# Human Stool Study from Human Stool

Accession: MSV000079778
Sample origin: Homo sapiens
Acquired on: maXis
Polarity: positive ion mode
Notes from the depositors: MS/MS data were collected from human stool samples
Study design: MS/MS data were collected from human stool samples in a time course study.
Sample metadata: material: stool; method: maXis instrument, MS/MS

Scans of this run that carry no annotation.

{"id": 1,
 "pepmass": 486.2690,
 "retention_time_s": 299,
 "masses": [361.185, 486.268, 362.188, 180.100, 196.108, 359.197, 343.174, 345.144, 182.090, 166.085],
 "heights": [999, 266, 214, 92, 92, 89, 84, 75, 60, 50]}

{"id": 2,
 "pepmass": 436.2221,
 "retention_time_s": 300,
 "masses": [311.138, 312.141, 436.225, 313.142, 180.101, 293.125, 126.092, 123.054, 146.063, 168.099],
 "heights": [999, 248, 102, 39, 38, 38, 37, 37, 34, 33]}

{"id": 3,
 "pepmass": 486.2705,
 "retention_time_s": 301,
 "masses": [359.196, 360.199, 484.283, 361.188, 180.101, 345.143, 486.271, 196.106, 168.063, 349.140],
 "heights": [999, 329, 299, 295, 285, 196, 195, 167, 112, 98]}

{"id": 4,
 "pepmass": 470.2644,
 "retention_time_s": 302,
 "masses": [345.179, 470.266, 156.077, 346.129, 346.184, 110.072, 344.173, 468.308, 166.086, 347.127],
 "heights": [999, 402, 335, 330, 256, 210, 175, 143, 141, 115]}

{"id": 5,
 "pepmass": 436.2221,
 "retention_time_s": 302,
 "masses": [311.139, 312.141, 436.221, 180.100, 123.053, 182.115, 166.091, 130.064, 276.118, 194.104],
 "heights": [999, 332, 112, 101, 98, 83, 82, 80, 71, 71]}

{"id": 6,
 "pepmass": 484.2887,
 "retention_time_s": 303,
 "masses": [196.107, 178.097, 359.195, 110.071, 180.102, 156.075, 184.107, 438.298, 182.083, 182.103],
 "heights": [999, 272, 162, 143, 138, 114, 74, 62, 61, 51]}

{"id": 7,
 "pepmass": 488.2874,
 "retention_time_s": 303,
 "masses": [196.108, 178.097, 488.287, 197.110, 184.108, 180.101, 110.072, 168.101, 179.099, 345.144],
 "heights": [999, 271, 174, 115, 70, 58, 51, 43, 37, 18]}

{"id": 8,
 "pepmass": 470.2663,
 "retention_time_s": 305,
 "masses": [345.181, 470.266, 346.185, 166.086, 344.172, 180.102, 285.160, 126.091, 347.185, 272.151],
 "heights": [999, 547, 227, 103, 85, 62, 50, 44, 34, 28]}

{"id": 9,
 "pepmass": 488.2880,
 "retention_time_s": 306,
 "masses": [196.108, 178.098, 488.287, 180.101, 197.111, 110.071, 345.144, 361.189, 168.102, 184.107],
 "heights": [999, 243, 177, 104, 101, 93, 91, 73, 57, 54]}

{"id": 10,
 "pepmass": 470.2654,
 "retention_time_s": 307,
 "masses": [345.181, 470.266, 346.185, 166.084, 344.173, 285.159, 126.092, 180.101, 272.151, 347.185],
 "heights": [999, 503, 208, 95, 74, 68, 60, 58, 37, 34]}

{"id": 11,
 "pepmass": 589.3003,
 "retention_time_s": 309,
 "masses": [421.236, 419.221, 180.100, 406.213, 271.141, 297.156, 589.297, 420.223, 418.217, 422.242],
 "heights": [999, 682, 648, 513, 473, 467, 437, 349, 347, 330]}

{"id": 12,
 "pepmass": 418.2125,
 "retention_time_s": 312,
 "masses": [294.136, 295.142, 296.146, 130.065, 120.083, 180.105, 418.209, 235.119, 219.093, 206.080],
 "heights": [999, 631, 225, 109, 88, 70, 67, 65, 63, 57]}

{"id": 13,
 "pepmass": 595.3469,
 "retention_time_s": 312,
 "masses": [180.102, 563.322, 593.334, 595.347, 470.260, 303.169, 438.237, 564.324, 344.165, 345.181],
 "heights": [999, 868, 731, 673, 648, 596, 576, 495, 430, 425]}

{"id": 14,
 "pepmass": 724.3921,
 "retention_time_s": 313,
 "masses": [724.393, 599.308, 474.222, 600.313, 475.227, 470.260, 307.129, 601.320, 180.101, 345.172],
 "heights": [999, 610, 327, 291, 113, 80, 67, 64, 64, 52]}

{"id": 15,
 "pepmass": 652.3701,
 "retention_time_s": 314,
 "masses": [180.102, 527.288, 344.172, 402.196, 652.368, 637.312, 525.223, 159.068, 650.305, 528.289],
 "heights": [999, 848, 706, 615, 405, 379, 331, 324, 289, 274]}

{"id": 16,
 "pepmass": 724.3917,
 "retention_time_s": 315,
 "masses": [724.393, 599.311, 474.225, 600.312, 475.222, 601.315, 180.103, 420.232, 303.169, 600.377],
 "heights": [999, 551, 356, 244, 92, 84, 81, 61, 51, 49]}

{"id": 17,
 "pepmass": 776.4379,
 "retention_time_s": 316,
 "masses": [420.226, 302.148, 180.103, 295.142, 213.159, 155.071, 421.230, 312.227, 141.051, 191.091],
 "heights": [999, 937, 882, 756, 750, 682, 435, 337, 307, 247]}

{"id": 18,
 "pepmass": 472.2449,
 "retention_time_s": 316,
 "masses": [180.102, 303.170, 347.160, 181.104, 168.065, 124.075, 304.172, 348.163, 166.083, 179.092],
 "heights": [999, 240, 188, 105, 77, 48, 46, 43, 13, 13]}

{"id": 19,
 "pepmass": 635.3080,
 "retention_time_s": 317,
 "masses": [510.224, 511.225, 343.129, 635.308, 512.230, 344.170, 180.101, 344.127, 168.101, 359.125],
 "heights": [999, 330, 278, 255, 70, 49, 44, 39, 38, 32]}

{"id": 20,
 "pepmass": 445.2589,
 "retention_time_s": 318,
 "masses": [430.331, 168.104, 128.069, 180.101, 431.334, 161.131, 160.099, 156.100, 202.087, 367.187],
 "heights": [999, 106, 104, 100, 88, 82, 80, 68, 65, 56]}

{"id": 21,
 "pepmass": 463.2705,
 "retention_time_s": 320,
 "masses": [315.169, 166.085, 307.158, 323.142, 126.091, 316.175, 448.219, 180.101, 311.134, 168.103],
 "heights": [999, 593, 437, 393, 322, 308, 301, 295, 274, 272]}

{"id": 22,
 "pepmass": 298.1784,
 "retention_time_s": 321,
 "masses": [285.159, 166.086, 212.130, 225.139, 272.151, 126.091, 213.137, 152.070, 180.102, 178.085],
 "heights": [999, 689, 444, 403, 338, 337, 331, 285, 279, 255]}

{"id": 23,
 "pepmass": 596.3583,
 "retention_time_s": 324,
 "masses": [470.271, 471.271, 345.184, 596.355, 346.186, 166.086, 472.272, 180.102, 126.091, 303.169],
 "heights": [999, 824, 803, 608, 384, 180, 144, 94, 78, 62]}

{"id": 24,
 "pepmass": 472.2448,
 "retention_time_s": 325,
 "masses": [180.101, 181.105, 303.169, 347.160, 168.100, 168.064, 348.165, 304.171, 124.078, 108.081],
 "heights": [999, 151, 131, 124, 88, 55, 41, 29, 29, 23]}

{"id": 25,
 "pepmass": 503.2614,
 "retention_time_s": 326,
 "masses": [503.262, 180.102, 345.150, 126.092, 210.112, 209.102, 333.185, 181.102, 470.269, 194.081],
 "heights": [999, 120, 40, 35, 32, 30, 26, 25, 24, 23]}

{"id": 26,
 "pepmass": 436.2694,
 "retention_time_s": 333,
 "masses": [180.102, 124.039, 123.054, 105.074, 168.099, 416.243, 311.136, 213.094, 174.089, 151.111],
 "heights": [999, 771, 340, 290, 273, 271, 224, 218, 215, 203]}

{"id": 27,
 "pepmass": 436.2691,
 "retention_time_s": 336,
 "masses": [124.039, 123.056, 125.041, 180.104, 171.098, 125.096, 277.213, 146.058, 135.115, 313.125],
 "heights": [999, 176, 115, 111, 103, 63, 59, 57, 54, 42]}

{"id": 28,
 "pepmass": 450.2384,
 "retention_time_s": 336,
 "masses": [325.155, 326.157, 430.332, 310.131, 450.239, 431.335, 126.091, 110.072, 406.306, 265.132],
 "heights": [999, 252, 141, 95, 84, 63, 46, 40, 38, 38]}

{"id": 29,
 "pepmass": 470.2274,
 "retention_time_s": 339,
 "masses": [345.143, 346.145, 180.100, 347.152, 303.166, 213.105, 348.167, 168.058, 284.133, 224.102],
 "heights": [999, 311, 132, 71, 51, 45, 43, 41, 40, 34]}

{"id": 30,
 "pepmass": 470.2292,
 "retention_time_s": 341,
 "masses": [345.143, 180.100, 166.082, 187.149, 346.145, 108.077, 126.090, 168.102, 416.071, 315.160],
 "heights": [999, 576, 381, 262, 241, 223, 213, 209, 182, 179]}

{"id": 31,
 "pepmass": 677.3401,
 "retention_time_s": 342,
 "masses": [213.159, 326.245, 324.110, 518.251, 180.101, 185.165, 482.227, 329.181, 273.158, 617.320],
 "heights": [999, 711, 648, 501, 477, 395, 304, 297, 293, 290]}

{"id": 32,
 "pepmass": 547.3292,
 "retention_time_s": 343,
 "masses": [298.168, 422.245, 547.331, 272.152, 297.160, 299.172, 423.247, 273.154, 271.143, 180.102],
 "heights": [999, 609, 521, 388, 347, 282, 266, 85, 82, 67]}

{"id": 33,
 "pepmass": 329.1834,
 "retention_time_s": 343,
 "masses": [329.183, 191.033, 285.156, 205.097, 204.099, 283.148, 166.084, 182.120, 198.019, 198.131],
 "heights": [999, 151, 108, 101, 93, 88, 86, 85, 80, 77]}

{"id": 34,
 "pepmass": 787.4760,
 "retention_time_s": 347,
 "masses": [307.202, 182.117, 247.178, 308.206, 180.102, 155.070, 183.119, 164.106, 122.097, 126.092],
 "heights": [999, 677, 196, 159, 114, 101, 97, 66, 59, 49]}

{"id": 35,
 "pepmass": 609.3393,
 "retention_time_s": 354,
 "masses": [180.101, 303.170, 181.103, 484.276, 359.195, 304.171, 182.081, 287.142, 124.075, 164.069],
 "heights": [999, 362, 131, 108, 91, 62, 52, 44, 42, 40]}

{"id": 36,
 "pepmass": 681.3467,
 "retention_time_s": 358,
 "masses": [681.344, 180.102, 345.139, 168.099, 649.320, 650.329, 439.180, 361.135, 126.090, 258.115],
 "heights": [999, 501, 243, 170, 160, 137, 136, 122, 121, 100]}

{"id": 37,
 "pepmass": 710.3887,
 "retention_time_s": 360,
 "masses": [710.390, 585.306, 708.384, 586.310, 460.222, 180.102, 293.127, 583.350, 459.218, 587.320],
 "heights": [999, 360, 171, 168, 161, 116, 102, 68, 58, 56]}

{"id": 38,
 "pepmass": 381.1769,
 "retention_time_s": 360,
 "masses": [182.049, 250.113, 194.046, 183.048, 205.075, 184.043, 155.063, 99.041, 251.111, 381.177],
 "heights": [999, 653, 329, 198, 161, 155, 147, 141, 139, 132]}

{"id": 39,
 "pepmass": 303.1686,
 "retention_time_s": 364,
 "masses": [153.017, 180.101, 164.070, 177.054, 138.092, 179.096, 136.076, 162.086, 179.031, 126.087],
 "heights": [999, 681, 590, 468, 174, 173, 163, 162, 142, 133]}

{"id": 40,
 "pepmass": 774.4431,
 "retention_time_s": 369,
 "masses": [774.445, 357.180, 649.360, 650.365, 482.264, 358.184, 180.101, 470.265, 483.266, 345.177],
 "heights": [999, 697, 575, 261, 220, 209, 118, 108, 71, 59]}

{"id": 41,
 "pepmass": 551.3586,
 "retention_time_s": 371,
 "masses": [426.274, 300.183, 301.189, 551.361, 299.175, 427.277, 549.338, 425.270, 126.089, 302.191],
 "heights": [999, 982, 856, 460, 451, 270, 230, 160, 120, 110]}

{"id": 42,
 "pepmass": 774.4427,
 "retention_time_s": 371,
 "masses": [774.441, 649.360, 357.180, 180.102, 650.367, 482.261, 358.183, 345.181, 651.381, 470.262],
 "heights": [999, 607, 583, 371, 336, 210, 155, 145, 130, 113]}

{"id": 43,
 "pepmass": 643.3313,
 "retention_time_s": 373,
 "masses": [275.175, 291.169, 643.337, 180.102, 293.184, 500.239, 150.091, 155.069, 375.163, 431.195],
 "heights": [999, 826, 777, 755, 690, 670, 587, 490, 442, 432]}

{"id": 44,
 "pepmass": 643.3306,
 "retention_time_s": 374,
 "masses": [291.169, 180.100, 275.175, 168.101, 500.238, 643.331, 150.090, 148.074, 293.188, 432.210],
 "heights": [999, 824, 560, 553, 478, 469, 398, 364, 358, 349]}

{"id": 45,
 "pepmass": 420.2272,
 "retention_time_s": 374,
 "masses": [295.141, 130.064, 123.053, 166.084, 180.099, 296.145, 126.090, 231.150, 303.163, 166.119],
 "heights": [999, 693, 499, 454, 225, 185, 155, 155, 141, 133]}

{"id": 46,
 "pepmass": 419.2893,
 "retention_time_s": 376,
 "masses": [123.055, 419.288, 130.066, 124.057, 295.143, 296.139, 106.028, 345.178, 253.138, 180.098],
 "heights": [999, 406, 166, 133, 133, 72, 65, 59, 44, 43]}

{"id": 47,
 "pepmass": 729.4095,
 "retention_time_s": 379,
 "masses": [499.256, 500.261, 305.126, 287.117, 269.102, 180.102, 501.260, 517.268, 288.119, 306.131],
 "heights": [999, 324, 301, 193, 123, 76, 70, 57, 37, 35]}

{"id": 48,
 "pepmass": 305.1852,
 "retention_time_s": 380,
 "masses": [180.101, 180.128, 206.188, 249.184, 122.095, 164.074, 121.095, 105.069, 138.092, 108.080],
 "heights": [999, 355, 238, 192, 172, 168, 160, 157, 151, 147]}

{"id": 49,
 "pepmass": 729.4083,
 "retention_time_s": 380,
 "masses": [499.254, 305.126, 500.260, 180.101, 287.114, 440.262, 418.196, 310.124, 269.105, 727.395],
 "heights": [999, 502, 404, 402, 388, 382, 345, 292, 272, 258]}

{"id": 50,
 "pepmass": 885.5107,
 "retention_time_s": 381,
 "masses": [885.514, 593.328, 468.250, 760.433, 343.165, 155.071, 180.101, 594.336, 883.504, 469.256],
 "heights": [999, 476, 450, 337, 292, 255, 252, 203, 179, 176]}

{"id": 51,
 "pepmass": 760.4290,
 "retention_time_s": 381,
 "masses": [343.165, 468.249, 760.428, 344.167, 469.250, 180.102, 456.249, 470.259, 345.173, 635.346],
 "heights": [999, 321, 261, 186, 103, 69, 52, 42, 33, 33]}

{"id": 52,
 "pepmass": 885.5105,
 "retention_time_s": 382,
 "masses": [885.513, 593.332, 468.249, 760.426, 343.163, 594.338, 469.251, 456.247, 761.427, 180.102],
 "heights": [999, 577, 442, 370, 305, 257, 216, 210, 175, 175]}

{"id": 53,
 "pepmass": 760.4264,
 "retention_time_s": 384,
 "masses": [343.164, 325.197, 468.247, 155.067, 760.427, 180.103, 344.167, 456.213, 758.386, 343.219],
 "heights": [999, 453, 353, 342, 242, 237, 233, 150, 132, 125]}

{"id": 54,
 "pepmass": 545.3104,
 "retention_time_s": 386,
 "masses": [545.312, 420.225, 180.098, 253.131, 421.236, 303.169, 419.221, 404.194, 255.152, 168.099],
 "heights": [999, 737, 295, 207, 202, 172, 164, 145, 141, 138]}

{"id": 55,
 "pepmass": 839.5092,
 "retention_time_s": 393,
 "masses": [547.325, 422.243, 839.505, 548.331, 180.103, 423.251, 194.117, 714.425, 298.169, 715.413],
 "heights": [999, 718, 656, 607, 397, 380, 204, 194, 192, 184]}

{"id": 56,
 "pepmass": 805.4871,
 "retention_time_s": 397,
 "masses": [180.101, 513.309, 305.185, 209.128, 514.310, 148.111, 388.223, 501.311, 181.103, 306.191],
 "heights": [999, 749, 425, 302, 255, 248, 189, 150, 130, 93]}

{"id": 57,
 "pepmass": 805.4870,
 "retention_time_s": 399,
 "masses": [180.101, 513.306, 305.186, 209.127, 514.313, 148.113, 501.309, 388.224, 617.322, 155.069],
 "heights": [999, 819, 481, 374, 317, 234, 217, 212, 128, 124]}

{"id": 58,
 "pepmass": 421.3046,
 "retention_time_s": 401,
 "masses": [123.055, 421.305, 295.144, 124.061, 106.027, 296.149, 168.102, 180.097, 130.067, 181.158],
 "heights": [999, 376, 198, 110, 86, 74, 68, 59, 54, 51]}

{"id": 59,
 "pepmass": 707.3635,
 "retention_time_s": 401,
 "masses": [707.367, 582.279, 180.101, 457.199, 290.098, 439.187, 155.070, 564.265, 126.092, 458.197],
 "heights": [999, 561, 433, 304, 303, 203, 171, 157, 156, 142]}

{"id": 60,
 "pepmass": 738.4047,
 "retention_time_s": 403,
 "masses": [180.102, 434.228, 181.105, 435.229, 305.187, 309.148, 126.087, 302.140, 326.125, 344.181],
 "heights": [999, 242, 158, 95, 85, 77, 66, 48, 45, 44]}
